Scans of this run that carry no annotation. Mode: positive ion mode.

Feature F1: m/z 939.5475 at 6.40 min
Big peaks, above 50% of base peak	556.1954, 557.1969, 601.2303, 602.2328, 629.2252, 630.2278
Mid-size peaks, 15-50%	497.1817, 513.1765, 514.1790, 525.2171, 526.2177, 527.2133, 555.1881, 558.1963, 603.2313, 631.2260, 661.2511, 662.2527

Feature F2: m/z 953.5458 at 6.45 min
Big peaks, above 50% of base peak	555.1882, 587.2266, 643.2115, 675.2424, 953.5382
Mid-size peaks, 15-50%	335.2578, 513.1761, 515.2046, 523.1748, 571.2319, 572.2045, 588.2318, 627.2089, 644.2131, 645.2168, 676.2454, 677.2462
Small peaks, below 15%	615.2362

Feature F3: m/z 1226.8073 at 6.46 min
Big peaks, above 50% of base peak	259.1691
Mid-size peaks, 15-50%	260.1725
Small peaks, below 15%	161.0963, 163.1118, 188.0832, 203.1067, 204.1101, 217.1590, 219.1022, 219.1746, 275.1640

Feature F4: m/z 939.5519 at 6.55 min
Big peaks, above 50% of base peak	556.1961, 557.1984, 629.2252, 630.2279
Mid-size peaks, 15-50%	497.1816, 558.1971, 631.2261, 661.2516, 662.2539
Small peaks, below 15%	498.1843, 524.1671, 525.1638, 569.2039, 570.2081, 597.1993, 598.2029, 602.2360, 663.2527

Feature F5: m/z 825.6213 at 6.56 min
Big peaks, above 50% of base peak	334.1647, 352.1760
Mid-size peaks, 15-50%	242.1540, 260.1647, 270.1486, 288.1588, 306.1693, 316.1540, 335.1683, 353.1799
Small peaks, below 15%	243.1413, 261.1516, 262.2532, 271.1561, 289.1675, 298.1486, 307.1786, 352.1348

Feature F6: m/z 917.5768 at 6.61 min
Big peaks, above 50% of base peak	503.2443, 552.2726, 565.2449, 579.2607, 607.2552, 621.2714, 639.2816
Mid-size peaks, 15-50%	465.2295, 504.2485, 521.2560, 551.2668, 561.2493, 566.2480, 580.2642, 622.2753, 640.2865, 885.5546, 917.5779

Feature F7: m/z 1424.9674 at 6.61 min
Big peaks, above 50% of base peak	539.2418, 540.2449
Mid-size peaks, 15-50%	894.5584
Small peaks, below 15%	239.0951, 299.0669, 313.1806, 314.1834, 510.2016, 538.2351, 540.1291, 541.2481, 553.3889, 554.3939, 555.3919, 615.2556, 616.2637, 893.5558, 895.5604

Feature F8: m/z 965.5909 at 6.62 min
Big peaks, above 50% of base peak	655.2794, 686.2970, 687.3015, 965.6022
Mid-size peaks, 15-50%	536.2409, 537.2554, 563.2447, 595.2569, 596.2643, 597.2783, 627.2939, 656.2760, 688.3062, 933.5735, 934.5782
Small peaks, below 15%	567.2694, 623.2613, 637.2792

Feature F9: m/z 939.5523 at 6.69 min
Big peaks, above 50% of base peak	556.1960, 557.1983, 629.2251, 630.2278
Mid-size peaks, 15-50%	497.1816, 558.1972, 631.2260, 661.2520
Small peaks, below 15%	498.1843, 524.1664, 525.1671, 569.2041, 570.2087, 587.2139, 597.1989, 598.2031, 662.2553, 663.2495

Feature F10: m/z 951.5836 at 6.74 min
Big peaks, above 50% of base peak	597.2352, 951.5914
Mid-size peaks, 15-50%	538.2314, 539.2399, 581.2485, 598.2496, 641.2735, 672.2916
Small peaks, below 15%	440.1709, 495.2457, 537.2194, 580.2378, 599.2526, 613.2751, 673.2903, 681.3517, 859.5475, 883.4677

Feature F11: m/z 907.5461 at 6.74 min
Big peaks, above 50% of base peak	553.2214
Mid-size peaks, 15-50%	554.2247
Small peaks, below 15%	117.0920, 349.1862, 524.2286, 525.2279, 526.2388, 555.2390, 569.2402, 596.2383, 597.2302, 628.2544, 629.2422, 630.2603, 631.2710, 801.5482, 802.5617, 907.5359

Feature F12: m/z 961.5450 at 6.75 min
Big peaks, above 50% of base peak	539.2420
Mid-size peaks, 15-50%	540.2450, 561.2255
Small peaks, below 15%	510.2098, 539.1661, 541.2573, 562.2370, 615.2725, 616.2697, 619.2377, 620.2402, 683.3708, 893.5591, 894.5681, 915.5502, 916.5565, 920.4806, 933.8957

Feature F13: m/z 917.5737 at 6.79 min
Big peaks, above 50% of base peak	503.2444, 551.2659, 552.2720, 606.2494, 607.2535, 639.2832
Mid-size peaks, 15-50%	504.2529, 547.2336, 565.2467, 579.2610, 580.2678, 608.2572, 621.2701, 622.2784, 640.2863, 885.5555, 886.5576, 917.5776

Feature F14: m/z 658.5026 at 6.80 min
Big peaks, above 50% of base peak	658.5025
Mid-size peaks, 15-50%	546.3776
Small peaks, below 15%	82.9777, 89.0605, 227.0919, 297.2088, 322.1318, 434.2597, 435.2618, 547.3916

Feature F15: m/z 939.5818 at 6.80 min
Big peaks, above 50% of base peak	556.1959, 557.1983, 629.2250
Mid-size peaks, 15-50%	497.1826, 558.1964, 630.2280, 683.3610
Small peaks, below 15%	85.0275, 97.0284, 405.1366, 498.1845, 521.3082, 569.2028, 631.2253, 659.3607, 661.2527, 662.2560, 684.3657

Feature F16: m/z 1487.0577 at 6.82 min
Big peaks, above 50% of base peak	539.2416, 540.2451
Mid-size peaks, 15-50%	893.5547, 894.5585
Small peaks, below 15%	92.9101, 196.1273, 226.2305, 342.2050, 539.1649, 541.2490, 615.2695, 616.2726, 895.5771, 910.6968, 970.4883, 1172.0312, 1234.1221

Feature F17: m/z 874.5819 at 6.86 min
Big peaks, above 50% of base peak	534.2577, 535.2607, 594.2776, 595.2816
Mid-size peaks, 15-50%	533.2545, 536.2635, 593.2731, 596.2844, 874.5826
Small peaks, below 15%	459.2173, 460.2213, 461.2268, 462.2329, 463.2388, 520.2414, 521.2454, 592.2684, 597.2850

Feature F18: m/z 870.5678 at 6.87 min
Big peaks, above 50% of base peak	533.2546, 593.2756
Mid-size peaks, 15-50%	534.2575, 592.2681, 594.2792
Small peaks, below 15%	433.2404, 459.2176, 460.2241, 461.2316, 462.2374, 473.2351, 491.2484, 492.2516, 505.2194, 519.2386, 520.2435, 532.2466, 561.2498

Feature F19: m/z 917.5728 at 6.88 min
Big peaks, above 50% of base peak	551.2648, 589.2456, 607.2548, 639.2835, 885.5530
Mid-size peaks, 15-50%	503.2427, 547.2319, 552.2700, 563.2744, 565.2451, 577.2195, 579.2648, 590.2464, 606.2438, 608.2572, 621.2849, 640.2850, 886.5607

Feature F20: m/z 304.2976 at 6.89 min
Big peaks, above 50% of base peak	304.2992
Mid-size peaks, 15-50%	91.0542, 212.2372
Small peaks, below 15%	79.0683, 92.0585, 112.0499, 129.9880, 213.2442, 237.1223

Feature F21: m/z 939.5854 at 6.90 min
Big peaks, above 50% of base peak	556.1960, 557.1982, 629.2260
Mid-size peaks, 15-50%	497.1812, 558.1964, 630.2281, 661.2583, 683.3618
Small peaks, below 15%	405.1369, 498.1843, 521.3090, 569.2042, 570.2180, 585.2474, 631.2267, 659.3621, 662.2601, 684.3635

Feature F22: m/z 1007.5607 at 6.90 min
Big peaks, above 50% of base peak	556.1967, 557.1972, 629.2230, 939.6025, 940.6030
Mid-size peaks, 15-50%	558.2073, 630.2281, 661.2619, 683.3752, 941.6267
Small peaks, below 15%	406.1919, 497.1913, 498.1902, 521.3150, 575.2089, 631.2313, 659.3761, 684.3743

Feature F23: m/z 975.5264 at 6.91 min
Big peaks, above 50% of base peak	553.2214
Mid-size peaks, 15-50%	554.2237, 575.2042
Small peaks, below 15%	104.1088, 281.7336, 503.7503, 525.2260, 526.2394, 555.2346, 574.2045, 576.2100, 629.2377, 630.2451, 633.2163, 638.8052, 780.4724, 907.5332, 908.5453

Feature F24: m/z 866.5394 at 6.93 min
Big peaks, above 50% of base peak	533.2547, 534.2582, 593.2772, 594.2781
Mid-size peaks, 15-50%	535.2669, 592.2805, 641.5211
Small peaks, below 15%	95.0864, 305.1531, 409.2020, 447.3570, 459.2273, 461.2357, 491.2843, 595.2907, 698.9121

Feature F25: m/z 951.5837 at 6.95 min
Big peaks, above 50% of base peak	406.1859, 597.2357, 951.5844
Mid-size peaks, 15-50%	342.1763, 495.2481, 538.2327, 539.2370, 581.2458, 598.2372, 613.2757, 641.2703, 672.2913, 673.2919, 859.5488, 885.4958, 919.5703, 920.5837
Small peaks, below 15%	675.2534

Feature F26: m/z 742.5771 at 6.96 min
Big peaks, above 50% of base peak	262.2527
Mid-size peaks, 15-50%	263.2568
Small peaks, below 15%	81.0702, 93.0710, 95.0864, 107.0865, 117.0924, 121.1025, 133.0875, 250.2564, 262.2274, 280.2671, 306.2845, 307.2811, 337.2808, 544.5096, 545.5105, 562.5320

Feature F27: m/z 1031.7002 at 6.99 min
Big peaks, above 50% of base peak	134.9819, 595.4710, 707.4643
Mid-size peaks, 15-50%	347.2203, 596.4732, 708.4678, 965.6146
Small peaks, below 15%	81.0707, 83.0863, 93.0706, 95.0866, 109.1023, 348.2239, 459.2196, 573.5009, 574.5029, 597.4893, 709.4819

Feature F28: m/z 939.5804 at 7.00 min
Big peaks, above 50% of base peak	556.1959, 557.1983, 629.2250, 630.2276
Mid-size peaks, 15-50%	497.1820, 558.1973, 631.2258, 661.2477, 683.3606
Small peaks, below 15%	85.0274, 347.0963, 405.1364, 498.1839, 521.3094, 569.2037, 659.3625, 662.2502, 684.3641

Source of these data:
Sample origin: Zea mays with Bacillus subtilis
MS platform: Q-Exactive
Preparation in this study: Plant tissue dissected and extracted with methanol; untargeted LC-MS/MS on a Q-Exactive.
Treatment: Bacillus subtilis inoculation
Material: corn plant tissue
Extract: methanol
Data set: Corn-Bacillus Interaction V
Repository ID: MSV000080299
